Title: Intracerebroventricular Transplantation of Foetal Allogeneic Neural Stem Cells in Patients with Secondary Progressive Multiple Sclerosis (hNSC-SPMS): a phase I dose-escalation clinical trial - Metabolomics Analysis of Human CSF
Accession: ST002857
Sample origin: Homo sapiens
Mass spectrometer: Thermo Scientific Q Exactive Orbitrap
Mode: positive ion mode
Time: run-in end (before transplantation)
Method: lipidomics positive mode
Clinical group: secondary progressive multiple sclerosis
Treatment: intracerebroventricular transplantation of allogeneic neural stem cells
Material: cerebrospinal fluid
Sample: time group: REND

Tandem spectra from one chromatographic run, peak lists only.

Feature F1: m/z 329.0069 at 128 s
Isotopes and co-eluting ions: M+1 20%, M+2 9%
51.714 (0.222)
80.608 (0.203)
85.351 (0.220)
104.993 (1.000)
113.541 (0.223)
182.456 (0.202)
303.722 (0.254)

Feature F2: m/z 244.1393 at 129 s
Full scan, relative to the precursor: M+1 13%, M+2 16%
101.009 (0.080)
119.019 (1.000)
137.030 (0.733)
142.035 (0.591)
160.045 (0.345)
161.066 (0.771)
179.076 (0.710)
184.082 (0.073)

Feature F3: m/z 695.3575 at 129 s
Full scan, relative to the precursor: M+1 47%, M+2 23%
59.061 (1.000)
79.894 (0.158)
80.931 (0.182)
95.003 (0.147)
267.140 (0.173)
339.948 (0.189)
341.775 (0.185)
348.765 (0.211)

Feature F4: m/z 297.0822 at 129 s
91.058 (0.261)
225.043 (0.133)
256.264 (0.259)
265.021 (0.061)
266.999 (0.185)
281.050 (0.263)
283.030 (1.000)

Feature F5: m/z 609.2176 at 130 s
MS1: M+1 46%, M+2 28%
52.942 (0.551)
56.044 (0.603)
59.061 (1.000)
117.949 (0.623)
156.157 (0.848)
258.988 (0.679)

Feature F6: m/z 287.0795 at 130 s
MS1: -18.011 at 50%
63.031 (0.198)
111.092 (0.231)
227.022 (1.000)
227.040 (0.664)
229.002 (0.562)
246.202 (0.271)
247.012 (0.330)

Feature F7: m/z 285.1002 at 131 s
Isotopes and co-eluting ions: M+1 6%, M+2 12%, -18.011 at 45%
225.043 (1.000)
225.061 (0.466)
227.021 (0.211)
227.040 (0.823)
250.752 (0.063)
261.030 (0.123)
268.979 (0.134)

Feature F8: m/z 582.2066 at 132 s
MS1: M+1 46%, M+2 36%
88.900 (0.976)
93.933 (0.850)
174.194 (1.000)
228.243 (0.935)

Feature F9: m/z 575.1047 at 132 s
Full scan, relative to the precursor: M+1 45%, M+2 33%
70.303 (0.913)
72.692 (0.829)
119.503 (0.875)
249.113 (0.886)
482.002 (1.000)

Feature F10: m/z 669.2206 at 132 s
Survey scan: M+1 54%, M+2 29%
59.061 (1.000)
116.856 (0.146)
118.859 (0.116)
245.794 (0.128)
283.949 (0.130)
455.556 (0.128)
492.378 (0.147)
633.469 (0.167)

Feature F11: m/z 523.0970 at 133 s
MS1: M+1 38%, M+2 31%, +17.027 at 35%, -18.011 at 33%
60.077 (0.079)
73.047 (0.080)
91.058 (1.000)
167.056 (0.241)
220.272 (0.104)
299.063 (0.190)
359.024 (0.167)
418.994 (0.220)

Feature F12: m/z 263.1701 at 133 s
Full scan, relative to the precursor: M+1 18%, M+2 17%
101.009 (0.075)
104.993 (0.059)
119.019 (1.000)
137.030 (0.713)
161.040 (0.084)
161.066 (0.844)
179.076 (0.880)
203.113 (0.056)

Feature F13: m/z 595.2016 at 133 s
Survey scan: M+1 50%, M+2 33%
59.061 (1.000)

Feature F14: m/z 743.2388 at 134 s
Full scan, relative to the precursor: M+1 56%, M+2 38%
58.546 (0.047)
59.061 (1.000)
63.126 (0.047)
65.127 (0.047)
179.617 (0.061)
216.976 (0.061)
378.499 (0.071)
410.095 (0.072)

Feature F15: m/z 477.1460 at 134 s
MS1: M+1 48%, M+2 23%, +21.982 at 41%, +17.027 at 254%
91.058 (1.000)
124.983 (0.337)
167.055 (0.379)
189.154 (0.334)
237.079 (0.822)
309.046 (0.349)
325.817 (0.332)
331.702 (0.372)
359.029 (0.628)
361.786 (0.444)

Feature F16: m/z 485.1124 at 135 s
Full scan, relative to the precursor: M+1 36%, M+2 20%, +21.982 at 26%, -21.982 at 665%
53.899 (0.496)
54.926 (0.355)
228.014 (0.604)
238.978 (0.459)
291.737 (0.472)
313.335 (0.487)
485.109 (1.000)

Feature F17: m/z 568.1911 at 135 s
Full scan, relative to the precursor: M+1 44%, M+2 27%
91.058 (0.757)
226.132 (0.603)
237.078 (0.729)
299.061 (1.000)

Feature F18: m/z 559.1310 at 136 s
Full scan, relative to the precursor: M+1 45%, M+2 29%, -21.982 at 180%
80.885 (0.065)
107.937 (0.079)
155.900 (0.077)
419.276 (0.087)
559.133 (1.000)

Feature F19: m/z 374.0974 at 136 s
73.048 (0.115)
91.058 (1.000)
92.057 (0.168)
92.062 (0.095)
93.055 (0.169)
271.977 (0.102)
286.010 (0.162)
287.007 (0.198)
288.009 (0.375)
358.068 (0.211)

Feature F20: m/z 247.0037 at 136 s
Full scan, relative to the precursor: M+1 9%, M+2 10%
104.993 (1.000)
106.064 (0.118)
124.087 (0.385)
125.006 (0.141)
176.884 (0.123)

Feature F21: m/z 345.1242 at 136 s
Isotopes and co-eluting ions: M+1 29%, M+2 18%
53.900 (0.090)
104.993 (0.197)
171.868 (0.129)
210.755 (0.136)
261.030 (1.000)

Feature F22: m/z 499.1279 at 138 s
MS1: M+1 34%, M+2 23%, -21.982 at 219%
108.069 (0.244)
126.889 (0.268)
207.927 (0.287)
260.884 (0.292)
499.129 (1.000)

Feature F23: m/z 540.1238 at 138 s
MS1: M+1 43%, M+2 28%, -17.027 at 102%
73.920 (0.224)
91.058 (0.963)
109.001 (0.247)
200.924 (0.276)
418.994 (1.000)
430.684 (0.250)
437.054 (0.270)

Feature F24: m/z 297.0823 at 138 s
75.024 (0.052)
80.883 (0.068)
91.058 (0.336)
225.042 (0.072)
237.080 (0.194)
256.264 (0.235)
266.999 (0.202)
281.050 (0.277)
283.030 (1.000)
283.061 (0.106)

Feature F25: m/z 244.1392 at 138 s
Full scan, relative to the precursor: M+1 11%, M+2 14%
101.009 (0.084)
119.019 (1.000)
137.029 (0.639)
142.035 (0.644)
160.045 (0.374)
161.042 (0.041)
161.066 (0.918)
179.076 (0.764)
184.082 (0.058)

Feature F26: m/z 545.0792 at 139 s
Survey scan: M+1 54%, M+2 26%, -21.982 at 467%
60.947 (0.730)
148.698 (0.988)
220.499 (0.873)
368.941 (1.000)
392.640 (0.999)

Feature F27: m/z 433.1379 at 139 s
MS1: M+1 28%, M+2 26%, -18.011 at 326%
62.291 (0.374)
66.248 (0.353)
68.235 (0.407)
91.058 (1.000)
143.710 (0.446)
156.237 (0.450)
158.635 (0.473)
271.253 (0.450)
374.480 (0.432)

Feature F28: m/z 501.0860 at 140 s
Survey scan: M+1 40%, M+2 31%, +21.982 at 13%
50.996 (0.775)
57.380 (0.667)
67.190 (0.781)
70.406 (0.731)
100.792 (0.738)
115.330 (0.728)
147.517 (0.807)
165.697 (0.812)
191.226 (0.776)
487.746 (1.000)

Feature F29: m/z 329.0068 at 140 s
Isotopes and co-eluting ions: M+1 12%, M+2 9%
63.734 (0.353)
91.753 (0.350)
94.054 (0.360)
104.993 (1.000)
119.077 (0.349)
158.469 (0.335)
222.704 (0.342)
229.640 (0.352)

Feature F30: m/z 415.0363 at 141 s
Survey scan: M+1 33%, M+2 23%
73.048 (0.165)
91.058 (1.000)
119.086 (0.137)
179.106 (0.045)
200.895 (0.041)
285.010 (0.160)
333.037 (0.046)
344.976 (0.711)
355.068 (0.209)
415.035 (0.140)

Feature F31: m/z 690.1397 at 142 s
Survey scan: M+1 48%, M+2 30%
84.057 (0.452)
91.058 (0.771)
122.907 (0.564)
165.963 (0.489)
167.054 (0.625)
534.969 (1.000)

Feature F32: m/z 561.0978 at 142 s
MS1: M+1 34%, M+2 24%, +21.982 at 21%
290.082 (0.979)
367.446 (0.841)
408.338 (0.873)
487.748 (1.000)

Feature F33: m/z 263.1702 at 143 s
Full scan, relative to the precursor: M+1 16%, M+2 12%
101.009 (0.100)
104.993 (0.077)
119.019 (1.000)
122.162 (0.046)
137.030 (0.759)
143.045 (0.048)
161.041 (0.065)
161.066 (0.930)
179.052 (0.120)
179.077 (0.756)

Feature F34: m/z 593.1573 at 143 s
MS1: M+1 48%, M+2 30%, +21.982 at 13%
91.058 (1.000)
139.055 (0.185)
163.950 (0.219)
239.096 (0.298)
285.009 (0.448)
299.060 (0.372)
355.070 (0.754)
431.891 (0.210)
476.878 (0.263)
515.901 (0.203)

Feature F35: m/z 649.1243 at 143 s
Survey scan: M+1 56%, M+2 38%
60.930 (0.758)
66.903 (0.792)
71.049 (0.792)
86.026 (1.000)
96.874 (0.854)
176.889 (0.896)
303.080 (0.897)

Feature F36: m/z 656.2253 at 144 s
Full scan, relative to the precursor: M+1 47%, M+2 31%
56.047 (0.669)
56.890 (0.646)
74.996 (0.743)
192.979 (0.846)
226.970 (0.881)
340.326 (1.000)

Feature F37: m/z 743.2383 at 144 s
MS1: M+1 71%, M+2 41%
59.061 (1.000)
67.495 (0.581)
68.732 (0.621)
73.446 (0.622)
74.254 (0.662)
75.646 (0.687)
91.543 (0.751)
203.720 (0.676)
221.291 (0.776)

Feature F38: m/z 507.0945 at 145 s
66.891 (0.248)
89.897 (0.258)
91.058 (1.000)
244.245 (0.264)
361.025 (0.615)
425.360 (0.319)

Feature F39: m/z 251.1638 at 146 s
75.045 (0.143)
135.080 (0.326)
135.176 (0.111)
149.023 (0.222)
167.055 (1.000)
168.145 (0.117)
186.143 (0.111)
209.102 (0.119)

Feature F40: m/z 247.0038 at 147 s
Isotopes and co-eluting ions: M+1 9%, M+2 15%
63.036 (0.182)
70.879 (0.137)
78.873 (0.148)
104.993 (1.000)
124.087 (0.442)

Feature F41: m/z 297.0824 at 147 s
61.937 (0.085)
91.058 (0.163)
143.019 (0.081)
194.862 (0.083)
225.042 (0.088)
248.991 (0.095)
256.263 (0.321)
266.999 (0.127)
281.052 (0.231)
283.029 (1.000)

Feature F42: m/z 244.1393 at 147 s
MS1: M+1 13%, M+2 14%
101.009 (0.096)
119.019 (1.000)
137.029 (0.724)
142.035 (0.664)
160.045 (0.378)
161.066 (0.910)
179.076 (0.855)
184.082 (0.049)

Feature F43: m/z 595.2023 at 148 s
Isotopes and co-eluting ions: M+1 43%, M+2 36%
59.061 (1.000)
91.058 (0.697)
328.380 (0.561)
424.377 (0.525)

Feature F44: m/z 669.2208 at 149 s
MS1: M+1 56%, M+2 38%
59.061 (1.000)
251.941 (0.087)
261.898 (0.102)
307.685 (0.082)
325.192 (0.092)
503.838 (0.089)
537.870 (0.099)
570.521 (0.100)

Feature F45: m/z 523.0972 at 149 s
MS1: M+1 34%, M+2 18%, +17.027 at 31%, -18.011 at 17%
91.058 (1.000)
167.056 (0.560)
251.836 (0.242)
260.265 (0.258)
273.940 (0.298)
469.499 (0.283)

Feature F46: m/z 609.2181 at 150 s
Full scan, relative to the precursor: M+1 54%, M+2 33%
54.635 (0.140)
59.061 (1.000)
96.818 (0.193)
201.122 (0.188)
460.578 (0.202)

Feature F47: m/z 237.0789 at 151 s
53.947 (0.339)
58.043 (0.364)
168.797 (0.336)
228.880 (0.379)
237.078 (1.000)

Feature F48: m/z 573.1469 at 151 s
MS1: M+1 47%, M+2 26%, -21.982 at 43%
51.937 (0.634)
140.172 (0.739)
213.220 (0.809)
482.374 (0.871)
528.330 (1.000)
561.690 (0.912)

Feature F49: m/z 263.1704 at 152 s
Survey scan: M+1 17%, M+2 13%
101.009 (0.081)
104.993 (0.075)
119.019 (1.000)
137.029 (0.678)
161.041 (0.102)
161.066 (0.900)
179.052 (0.060)
179.076 (0.795)
203.114 (0.041)

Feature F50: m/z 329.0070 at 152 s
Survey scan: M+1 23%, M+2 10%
56.243 (0.451)
63.108 (0.358)
71.667 (0.381)
84.706 (0.388)
87.694 (0.420)
90.892 (0.398)
102.562 (0.400)
104.993 (1.000)
123.501 (0.418)
271.342 (0.505)

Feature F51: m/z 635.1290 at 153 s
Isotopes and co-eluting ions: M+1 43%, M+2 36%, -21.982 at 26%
73.892 (0.812)
245.993 (1.000)
430.157 (0.933)
458.204 (0.912)
550.411 (0.948)

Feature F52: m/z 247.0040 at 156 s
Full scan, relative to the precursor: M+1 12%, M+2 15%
50.342 (0.145)
64.422 (0.199)
104.993 (1.000)
124.087 (0.714)
136.530 (0.183)
197.422 (0.202)

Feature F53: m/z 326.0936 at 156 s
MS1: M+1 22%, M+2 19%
63.919 (0.302)
141.524 (0.361)
143.478 (0.349)
186.523 (0.335)
202.387 (0.424)
207.364 (0.305)
222.372 (0.345)
231.519 (0.315)
261.031 (1.000)
321.825 (0.372)

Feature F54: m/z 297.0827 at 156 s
73.048 (0.114)
91.058 (0.301)
165.026 (0.093)
225.043 (0.213)
225.230 (0.100)
243.249 (0.140)
256.264 (0.273)
266.999 (0.125)
281.052 (0.239)
283.031 (1.000)

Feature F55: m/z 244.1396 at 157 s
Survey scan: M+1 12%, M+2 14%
101.009 (0.077)
119.019 (1.000)
137.030 (0.616)
142.035 (0.562)
160.046 (0.259)
161.066 (0.717)
179.076 (0.763)

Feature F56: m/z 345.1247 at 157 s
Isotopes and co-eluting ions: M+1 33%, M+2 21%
84.970 (0.085)
104.993 (0.194)
243.018 (0.098)
261.030 (1.000)

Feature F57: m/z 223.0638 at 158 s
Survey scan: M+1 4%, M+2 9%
76.998 (0.098)
95.026 (0.089)
174.041 (0.104)
189.790 (0.106)
223.064 (1.000)

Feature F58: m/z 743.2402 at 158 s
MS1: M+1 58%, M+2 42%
53.980 (0.246)
59.061 (1.000)
61.894 (0.222)
72.932 (0.244)
116.856 (0.257)
133.853 (0.277)
426.691 (0.307)

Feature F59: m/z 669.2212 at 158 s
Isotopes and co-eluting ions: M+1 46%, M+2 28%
59.061 (1.000)
70.056 (0.448)
96.995 (0.451)
139.000 (0.438)
216.088 (0.489)
232.770 (0.458)
408.492 (0.458)
450.884 (0.506)
488.523 (0.510)

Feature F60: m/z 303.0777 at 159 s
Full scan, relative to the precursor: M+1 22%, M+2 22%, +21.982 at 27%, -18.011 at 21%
53.929 (0.451)
81.101 (0.609)
105.872 (0.558)
120.922 (0.519)
157.007 (0.521)
175.040 (0.591)
256.021 (0.647)
261.030 (1.000)

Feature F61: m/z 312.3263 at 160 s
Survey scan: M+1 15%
69.079 (0.558)
89.456 (0.599)
101.736 (0.575)
113.605 (0.638)
173.262 (0.618)
312.327 (1.000)

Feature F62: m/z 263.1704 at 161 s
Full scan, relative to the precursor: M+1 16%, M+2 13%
104.992 (0.068)
119.019 (1.000)
137.029 (0.781)
161.041 (0.133)
161.066 (0.947)
179.052 (0.075)
179.076 (0.714)
203.114 (0.048)

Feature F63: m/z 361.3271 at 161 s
50.612 (0.385)
57.316 (0.371)
73.076 (0.346)
75.623 (0.354)
93.368 (0.428)
109.177 (0.464)
169.652 (0.498)
277.008 (1.000)
359.263 (0.471)

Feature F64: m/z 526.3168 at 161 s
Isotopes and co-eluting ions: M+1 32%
77.906 (0.840)
162.804 (0.871)
195.863 (0.909)
448.892 (1.000)

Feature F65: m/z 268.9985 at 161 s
65.115 (0.218)
76.315 (0.206)
104.388 (0.228)
104.993 (1.000)
115.728 (0.209)
119.463 (0.193)
125.138 (0.205)
140.867 (0.244)
161.584 (0.230)

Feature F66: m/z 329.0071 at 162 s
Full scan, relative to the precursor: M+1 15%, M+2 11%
83.048 (0.446)
104.993 (1.000)
123.140 (0.411)
235.196 (0.519)

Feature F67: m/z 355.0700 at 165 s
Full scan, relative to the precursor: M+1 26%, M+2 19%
73.048 (0.153)
91.058 (1.000)
134.023 (0.082)
171.193 (0.079)
285.009 (0.361)
355.070 (0.128)

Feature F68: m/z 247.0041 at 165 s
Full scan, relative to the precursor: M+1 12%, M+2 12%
65.934 (0.164)
80.994 (0.156)
104.993 (0.910)
124.087 (1.000)
127.953 (0.231)
139.096 (0.265)
140.004 (0.200)
143.928 (0.171)
182.051 (0.239)

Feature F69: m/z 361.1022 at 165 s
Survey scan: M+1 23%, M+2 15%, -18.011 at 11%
75.972 (0.289)
105.113 (0.303)
106.044 (0.322)
173.982 (0.364)
230.966 (0.352)
258.997 (0.425)
277.009 (1.000)

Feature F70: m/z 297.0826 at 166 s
53.023 (0.072)
90.965 (0.092)
91.058 (0.218)
225.042 (0.164)
256.263 (0.337)
266.999 (0.305)
281.053 (0.250)
283.030 (1.000)

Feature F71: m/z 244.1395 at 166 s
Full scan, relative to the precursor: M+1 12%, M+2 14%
101.009 (0.081)
119.019 (1.000)
137.030 (0.654)
142.035 (0.553)
160.046 (0.292)
161.042 (0.067)
161.066 (0.695)
179.076 (0.605)

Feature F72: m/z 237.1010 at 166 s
62.065 (1.000)
150.959 (0.808)
219.229 (0.898)

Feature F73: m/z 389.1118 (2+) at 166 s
70.772 (0.577)
89.422 (0.603)
159.081 (0.708)
223.064 (1.000)
310.063 (0.708)

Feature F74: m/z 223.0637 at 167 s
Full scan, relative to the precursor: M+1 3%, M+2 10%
54.993 (0.102)
123.898 (0.129)
207.032 (0.156)
223.064 (1.000)

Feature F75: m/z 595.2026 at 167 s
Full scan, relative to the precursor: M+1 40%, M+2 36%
53.018 (0.264)
59.061 (1.000)
172.215 (0.324)
241.059 (0.327)
277.294 (0.338)
285.239 (0.355)
588.154 (0.388)

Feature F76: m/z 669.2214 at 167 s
59.061 (1.000)
61.371 (0.467)
62.769 (0.406)
66.448 (0.392)
106.167 (0.431)
119.194 (0.433)
221.157 (0.562)
414.345 (0.547)

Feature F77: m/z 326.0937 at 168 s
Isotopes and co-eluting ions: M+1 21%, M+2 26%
66.087 (0.235)
118.856 (0.300)
146.937 (0.261)
259.802 (0.394)
261.030 (1.000)
323.729 (0.273)

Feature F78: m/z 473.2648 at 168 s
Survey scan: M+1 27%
54.529 (0.416)
58.865 (0.440)
59.061 (1.000)
84.661 (0.535)
126.787 (0.459)
151.617 (0.479)
219.599 (0.466)
274.000 (0.546)

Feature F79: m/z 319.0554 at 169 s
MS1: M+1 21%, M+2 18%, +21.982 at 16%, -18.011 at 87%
89.449 (0.751)
115.886 (0.845)
161.132 (0.827)
182.470 (0.831)
207.587 (1.000)
269.538 (0.954)

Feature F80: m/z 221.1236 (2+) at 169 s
59.345 (0.648)
81.229 (0.918)
81.332 (0.798)
119.019 (0.886)
135.937 (0.811)
161.066 (1.000)

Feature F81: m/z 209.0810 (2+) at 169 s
107.050 (0.053)
135.081 (0.921)
149.023 (1.000)
149.044 (0.064)
167.056 (0.746)

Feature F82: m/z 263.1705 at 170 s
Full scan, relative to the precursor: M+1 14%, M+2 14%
101.009 (0.094)
119.019 (0.964)
137.030 (0.797)
159.203 (0.041)
161.041 (0.099)
161.066 (1.000)
179.052 (0.086)
179.077 (0.947)
252.066 (0.041)

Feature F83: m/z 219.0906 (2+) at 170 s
56.966 (0.059)
98.976 (0.461)
114.983 (0.079)
116.986 (0.920)
134.997 (1.000)
144.740 (0.066)
153.007 (0.314)
153.967 (0.160)
176.982 (0.284)
177.043 (0.069)

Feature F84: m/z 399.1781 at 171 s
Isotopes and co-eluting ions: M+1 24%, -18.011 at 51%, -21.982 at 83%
51.648 (0.583)
51.821 (0.646)
52.143 (0.669)
78.392 (0.758)
153.348 (0.740)
197.487 (0.716)
228.538 (0.763)
352.483 (0.865)
399.173 (1.000)

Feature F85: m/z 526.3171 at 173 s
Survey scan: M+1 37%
91.811 (0.940)
98.846 (0.782)
99.215 (0.822)
105.158 (0.905)
152.225 (0.854)
170.509 (0.868)
204.685 (0.867)
249.503 (1.000)
384.377 (0.838)
440.485 (0.854)

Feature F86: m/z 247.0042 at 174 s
79.071 (0.213)
104.993 (1.000)
113.128 (0.262)
124.087 (0.708)
140.004 (0.545)
146.039 (0.238)
164.015 (0.277)
182.051 (0.326)
182.078 (0.236)
205.987 (0.343)

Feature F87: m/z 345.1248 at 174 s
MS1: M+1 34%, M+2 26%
95.860 (0.055)
101.040 (0.053)
104.993 (0.093)
261.030 (1.000)

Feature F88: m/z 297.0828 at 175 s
56.021 (0.102)
91.058 (0.253)
184.027 (0.120)
217.225 (0.128)
225.043 (0.201)
256.264 (0.436)
265.019 (0.134)
267.002 (0.130)
281.051 (0.247)
283.030 (1.000)

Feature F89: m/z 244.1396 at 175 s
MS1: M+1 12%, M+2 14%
101.009 (0.081)
119.019 (1.000)
137.030 (0.733)
142.035 (0.607)
160.046 (0.318)
161.042 (0.047)
161.066 (0.975)
179.076 (0.767)
184.083 (0.053)

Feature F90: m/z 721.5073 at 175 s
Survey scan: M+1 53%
59.061 (1.000)
180.862 (0.148)
263.153 (0.179)
409.221 (0.172)

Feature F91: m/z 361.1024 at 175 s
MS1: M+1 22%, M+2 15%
128.035 (0.157)
161.012 (0.204)
219.963 (0.169)
258.997 (0.320)
277.007 (1.000)
319.663 (0.212)

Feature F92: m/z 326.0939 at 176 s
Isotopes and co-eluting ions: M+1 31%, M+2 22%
83.022 (0.103)
94.982 (0.097)
104.064 (0.101)
131.152 (0.105)
261.030 (1.000)

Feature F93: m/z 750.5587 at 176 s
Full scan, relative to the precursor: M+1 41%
54.768 (0.607)
56.873 (0.551)
57.849 (0.597)
63.466 (0.630)
70.754 (0.627)
71.744 (0.656)
86.608 (0.711)
88.113 (1.000)

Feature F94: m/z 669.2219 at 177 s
53.275 (0.831)
55.445 (0.739)
95.931 (0.820)
237.750 (0.994)
604.306 (1.000)

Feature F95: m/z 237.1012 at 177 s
51.040 (0.832)
55.917 (0.696)
136.160 (0.863)
156.820 (0.809)
171.085 (1.000)

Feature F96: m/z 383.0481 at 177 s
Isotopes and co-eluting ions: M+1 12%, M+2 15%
52.524 (0.727)
53.558 (0.718)
64.086 (0.668)
85.203 (0.776)
135.498 (0.740)
138.593 (0.898)
139.252 (0.753)
161.517 (0.912)
235.632 (0.916)
350.032 (1.000)

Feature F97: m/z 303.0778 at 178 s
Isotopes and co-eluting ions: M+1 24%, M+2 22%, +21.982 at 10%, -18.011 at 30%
74.997 (0.354)
144.859 (0.484)
202.061 (0.435)
219.019 (1.000)
261.028 (0.592)
297.204 (0.514)

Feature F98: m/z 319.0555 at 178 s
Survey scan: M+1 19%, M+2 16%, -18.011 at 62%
54.021 (0.725)
60.934 (0.685)
69.252 (0.700)
77.723 (0.778)
94.025 (0.745)
113.375 (0.780)
155.796 (0.884)
178.283 (0.878)
202.333 (1.000)

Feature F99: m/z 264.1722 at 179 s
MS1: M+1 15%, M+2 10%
119.019 (0.741)
120.020 (0.840)
137.029 (0.537)
138.031 (0.540)
161.066 (0.389)
162.042 (0.343)
162.067 (1.000)
179.076 (0.440)
180.078 (0.579)
225.044 (0.672)

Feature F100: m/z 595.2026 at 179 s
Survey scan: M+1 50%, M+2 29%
51.935 (0.880)
59.061 (0.946)
72.998 (1.000)
98.123 (0.932)
397.758 (0.894)

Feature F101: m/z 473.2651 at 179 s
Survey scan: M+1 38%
59.061 (1.000)
183.108 (0.751)
218.221 (0.713)
468.870 (0.607)

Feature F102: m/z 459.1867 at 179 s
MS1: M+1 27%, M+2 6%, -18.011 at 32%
52.762 (0.744)
60.166 (0.792)
67.211 (0.762)
108.361 (1.000)
133.828 (0.738)
188.146 (0.750)
296.580 (0.762)
422.083 (0.928)

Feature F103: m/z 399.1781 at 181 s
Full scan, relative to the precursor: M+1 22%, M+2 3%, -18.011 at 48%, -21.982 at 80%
64.012 (0.576)
157.117 (0.824)
167.052 (0.906)
276.182 (0.784)
399.176 (1.000)

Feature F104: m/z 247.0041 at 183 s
104.993 (1.000)
121.994 (0.217)
124.087 (0.535)
140.003 (0.391)
145.009 (0.208)
162.044 (0.184)
164.067 (0.177)
182.027 (0.179)
182.051 (0.305)
205.988 (0.492)

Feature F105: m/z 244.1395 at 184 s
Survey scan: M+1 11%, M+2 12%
101.008 (0.089)
119.019 (1.000)
137.029 (0.724)
142.035 (0.627)
160.045 (0.357)
161.041 (0.078)
161.066 (0.820)
179.051 (0.051)
179.076 (0.852)
184.082 (0.042)

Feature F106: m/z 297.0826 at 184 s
58.988 (0.111)
91.058 (0.214)
96.904 (0.130)
142.006 (0.140)
146.941 (0.121)
225.044 (0.175)
256.263 (0.337)
266.998 (0.190)
281.052 (0.325)
283.030 (1.000)

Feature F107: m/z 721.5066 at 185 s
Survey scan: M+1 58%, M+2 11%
247.783 (0.838)
369.947 (0.997)
462.719 (0.910)
526.019 (0.958)
663.697 (1.000)

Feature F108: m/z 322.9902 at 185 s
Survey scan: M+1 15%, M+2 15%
50.802 (0.663)
56.222 (0.784)
66.542 (0.680)
78.003 (0.880)
87.846 (0.821)
90.695 (0.907)
205.751 (0.818)
276.870 (0.955)
291.400 (0.922)
316.386 (1.000)

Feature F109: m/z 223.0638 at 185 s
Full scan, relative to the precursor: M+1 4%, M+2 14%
91.059 (0.134)
105.104 (0.168)
192.983 (0.157)
223.063 (1.000)

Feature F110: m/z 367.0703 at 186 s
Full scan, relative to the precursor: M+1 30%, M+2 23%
51.915 (0.797)
72.941 (0.850)
129.923 (0.912)
179.121 (0.947)
220.058 (1.000)

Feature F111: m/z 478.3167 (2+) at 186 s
63.543 (0.155)
70.511 (0.150)
74.524 (0.144)
88.113 (0.327)
103.057 (0.144)
125.280 (0.139)
135.080 (0.510)
203.846 (0.219)
209.117 (1.000)
251.164 (0.375)

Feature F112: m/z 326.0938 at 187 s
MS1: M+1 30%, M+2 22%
53.892 (0.074)
58.062 (0.076)
128.050 (0.085)
192.188 (0.095)
261.030 (1.000)

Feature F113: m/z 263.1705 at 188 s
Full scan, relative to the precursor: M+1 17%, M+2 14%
101.009 (0.078)
119.019 (0.943)
137.030 (0.616)
161.040 (0.261)
161.066 (1.000)
179.052 (0.151)
179.076 (0.834)
203.113 (0.051)

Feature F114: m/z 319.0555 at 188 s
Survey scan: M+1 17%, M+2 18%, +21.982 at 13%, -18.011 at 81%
51.614 (0.639)
66.767 (0.581)
117.024 (0.676)
191.589 (1.000)
284.095 (0.863)
312.035 (0.773)

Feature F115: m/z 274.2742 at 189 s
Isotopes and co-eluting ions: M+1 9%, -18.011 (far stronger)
61.987 (0.279)
199.161 (0.332)
252.219 (0.381)
267.248 (0.363)
274.273 (1.000)

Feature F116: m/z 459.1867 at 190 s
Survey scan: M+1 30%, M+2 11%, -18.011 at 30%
52.957 (0.685)
68.377 (0.681)
105.268 (0.746)
110.120 (0.774)
128.702 (0.959)
161.668 (0.719)
179.235 (0.898)
196.402 (0.775)
278.506 (0.779)
361.151 (1.000)

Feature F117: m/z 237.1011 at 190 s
51.966 (0.666)
110.944 (0.780)
116.986 (1.000)
154.983 (0.781)

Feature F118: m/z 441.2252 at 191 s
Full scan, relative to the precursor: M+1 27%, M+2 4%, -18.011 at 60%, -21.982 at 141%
104.988 (0.434)
141.979 (0.455)
156.096 (0.385)
168.878 (0.362)
441.222 (1.000)
